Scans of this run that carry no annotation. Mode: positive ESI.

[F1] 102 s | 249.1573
mz,intensity
117.069,6
118.066,36
119.068,10
142.063,7
143.072,15
144.081,24
146.060,100
147.064,6
170.060,18
188.069,34
189.075,5
249.158,16

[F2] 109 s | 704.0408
mz,intensity
602.024,23
603.020,5
644.011,100
645.015,17

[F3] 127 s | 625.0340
mz,intensity
393.971,3
455.987,2
475.994,2
477.989,4
540.006,12
558.017,4
622.029,100
623.032,18

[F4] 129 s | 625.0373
mz,intensity
393.971,3
475.995,2
477.990,4
540.007,11
558.016,3
622.029,100
623.032,18

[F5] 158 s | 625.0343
mz,intensity
475.994,2
477.989,4
540.006,10
558.017,3
622.029,100
623.032,17

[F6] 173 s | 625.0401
mz,intensity
393.970,2
455.987,2
475.994,2
477.990,4
540.007,11
558.017,4
622.029,100
623.032,17

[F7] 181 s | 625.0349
mz,intensity
393.970,2
475.994,2
477.990,4
540.006,11
558.017,3
622.029,100
623.032,18

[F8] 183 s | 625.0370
mz,intensity
393.971,2
455.986,2
475.993,2
477.991,4
540.006,11
558.016,3
622.029,100
623.031,18

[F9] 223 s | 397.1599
mz,intensity
235.142,3
361.181,5
397.159,100

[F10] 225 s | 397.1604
mz,intensity
361.180,5
362.197,3
397.159,100

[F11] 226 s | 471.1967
mz,intensity
127.039,1
156.011,2
156.078,7
218.023,1
230.092,1
254.101,3
259.113,1
311.082,4
318.071,1
353.090,6
361.187,1
435.217,11
436.223,3
471.197,100

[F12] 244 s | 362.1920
mz,intensity
218.154,23
229.075,21
233.072,25
362.187,100

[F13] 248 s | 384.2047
mz,intensity
240.111,7
277.094,11
365.156,7
384.203,100

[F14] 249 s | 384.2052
mz,intensity
72.081,3
156.139,5
178.120,23
183.149,17
203.116,6
205.131,100
206.132,5
223.143,4
384.203,4

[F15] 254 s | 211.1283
mz,intensity
77.035,4
84.961,13
91.053,4
95.049,6
105.033,100
106.039,8
131.930,5
149.059,65

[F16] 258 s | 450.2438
mz,intensity
89.059,3
140.078,3
144.077,3
177.111,2
233.070,2
436.273,2
447.233,8
447.737,3
448.236,3
450.244,100

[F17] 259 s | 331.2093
mz,intensity
199.119,3
210.093,2
212.090,2
227.119,5
238.084,2
240.087,3
241.096,3
255.114,18
301.115,3
329.191,9
331.209,100

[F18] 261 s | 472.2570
mz,intensity
80.950,4
133.088,6
142.938,4
215.053,3
290.209,3
469.252,12
470.253,4
472.255,100

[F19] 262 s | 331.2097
mz,intensity
116.020,9
198.077,16
212.093,11
213.103,10
222.081,8
226.075,32
227.114,8
240.090,14
241.097,100
242.099,14
255.112,21
283.109,24
329.196,7
331.213,27

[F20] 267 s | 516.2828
mz,intensity
133.088,3
166.089,1
177.114,2
333.064,2
385.049,2
513.267,3
513.772,3
514.285,2
516.282,100

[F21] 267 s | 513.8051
mz,intensity
133.084,100
189.047,51
333.061,52
412.713,49
510.311,80
512.282,74

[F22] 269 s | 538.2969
mz,intensity
133.085,1
535.289,2
535.787,3
536.300,2
538.295,100

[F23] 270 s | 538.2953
mz,intensity
209.116,3
284.140,4
435.230,3
535.298,3
535.783,4
536.320,3
538.295,100

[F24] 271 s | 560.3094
mz,intensity
89.061,2
133.084,5
142.936,1
163.002,2
166.092,2
229.083,1
347.217,2
387.214,6
393.216,1
557.300,2
557.794,2
558.320,1
560.309,100

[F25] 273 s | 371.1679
mz,intensity
100.972,6
135.118,5
209.116,7
287.949,5
371.165,100

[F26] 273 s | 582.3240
mz,intensity
89.059,2
144.079,2
558.015,3
579.309,4
582.323,100

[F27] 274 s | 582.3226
mz,intensity
133.086,12
177.112,10
582.323,100

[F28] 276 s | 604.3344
mz,intensity
89.061,5
133.084,6
299.135,6
601.322,4
604.333,100

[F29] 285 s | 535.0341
mz,intensity
142.069,6
188.074,46
189.076,6
293.956,13
301.981,19
302.988,100
303.989,13
304.988,5
319.993,5
347.968,14
348.976,58
349.978,14
350.968,6
535.035,17

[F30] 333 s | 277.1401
mz,intensity
171.034,3
173.051,10
183.036,2
201.046,100
202.051,6
219.057,38
220.059,3
277.139,5

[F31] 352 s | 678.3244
mz,intensity
80.950,4
502.295,100
503.295,30
504.304,19
505.311,5
523.058,4
678.330,25

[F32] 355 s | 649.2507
mz,intensity
299.139,100
300.143,21
326.130,15
428.156,5
429.162,11
647.404,5
649.247,10

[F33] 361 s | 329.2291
mz,intensity
81.068,6
95.086,5
98.984,29
329.230,100

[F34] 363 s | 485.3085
mz,intensity
80.948,6
121.105,5
483.287,21
485.309,100

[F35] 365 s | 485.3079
mz,intensity
483.287,7
485.309,100

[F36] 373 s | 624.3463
mz,intensity
255.211,13
256.214,3
273.221,3
393.970,3
449.253,2
455.988,2
475.995,2
477.989,5
540.007,12
558.016,4
622.029,100

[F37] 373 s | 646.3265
mz,intensity
199.022,3
217.031,2
451.280,13
452.287,4
469.293,100
470.294,32
471.298,5
511.305,4
644.017,2
646.329,9

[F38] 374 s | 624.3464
mz,intensity
255.210,5
393.972,3
455.988,3
475.995,2
477.989,4
540.006,12
558.018,3
622.029,100

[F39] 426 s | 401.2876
mz,intensity
283.260,11
380.320,5
401.288,100

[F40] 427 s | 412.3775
mz,intensity
86.066,4
102.090,6
121.098,5
123.118,6
133.064,4
255.233,81
256.236,14
272.258,15
312.290,100
313.291,15
356.314,5
412.379,47

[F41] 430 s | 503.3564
mz,intensity
123.081,2
443.208,3
467.297,14
468.300,3
503.356,100

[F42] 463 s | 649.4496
mz,intensity
345.235,3
649.450,100

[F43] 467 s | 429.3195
mz,intensity
311.294,11
312.297,3
343.221,5
355.216,3
371.185,4
375.329,3
429.319,100

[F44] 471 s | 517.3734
mz,intensity
315.189,6
317.208,6
343.220,15
345.230,6
369.281,4
517.371,100

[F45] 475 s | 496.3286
mz,intensity
343.217,11
493.283,9
496.327,100

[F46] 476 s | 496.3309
mz,intensity
182.053,4
321.237,5
343.217,5
433.260,4
493.279,5
494.275,4
496.328,100

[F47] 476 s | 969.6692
mz,intensity
343.224,6
969.669,100

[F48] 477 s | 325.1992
mz,intensity
184.211,17
186.221,100
187.228,12
325.199,70

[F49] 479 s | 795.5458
mz,intensity
455.115,3
795.545,100

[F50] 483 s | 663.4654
mz,intensity
311.297,1
343.219,2
345.234,2
380.222,1
663.467,100

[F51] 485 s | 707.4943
mz,intensity
140.067,5
346.239,7
425.214,5
644.005,5
707.493,100

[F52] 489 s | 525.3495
mz,intensity
522.598,9
523.599,7
525.351,100

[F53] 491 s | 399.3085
mz,intensity
80.949,3
311.293,13
312.296,4
343.222,19
399.307,100

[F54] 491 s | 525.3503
mz,intensity
123.042,3
123.080,2
343.220,2
375.172,2
449.281,2
522.597,10
523.604,3
525.350,100

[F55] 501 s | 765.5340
mz,intensity
344.226,4
765.531,100

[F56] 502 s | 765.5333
mz,intensity
137.059,4
531.263,5
765.532,100

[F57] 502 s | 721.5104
mz,intensity
721.509,100

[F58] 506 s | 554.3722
mz,intensity
447.285,1
550.630,1
551.630,10
552.638,2
554.371,100

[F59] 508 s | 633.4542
mz,intensity
519.258,10
520.255,4
633.455,100

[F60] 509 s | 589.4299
mz,intensity
519.265,3
554.361,5
559.023,3
587.546,9
589.429,100

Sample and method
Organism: Homo sapiens
Mass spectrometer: maXis
Preparation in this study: C18 reversed-phase UPLC coupled to a Bruker Daltonics maXis Impact QTOF mass spectrometer for untargeted metabolomics.
Method: C18 RP-UPLC, Bruker maXis Impact
Data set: ONR Fecal match - ONR Plasma match
Tags: human feces, human plasma
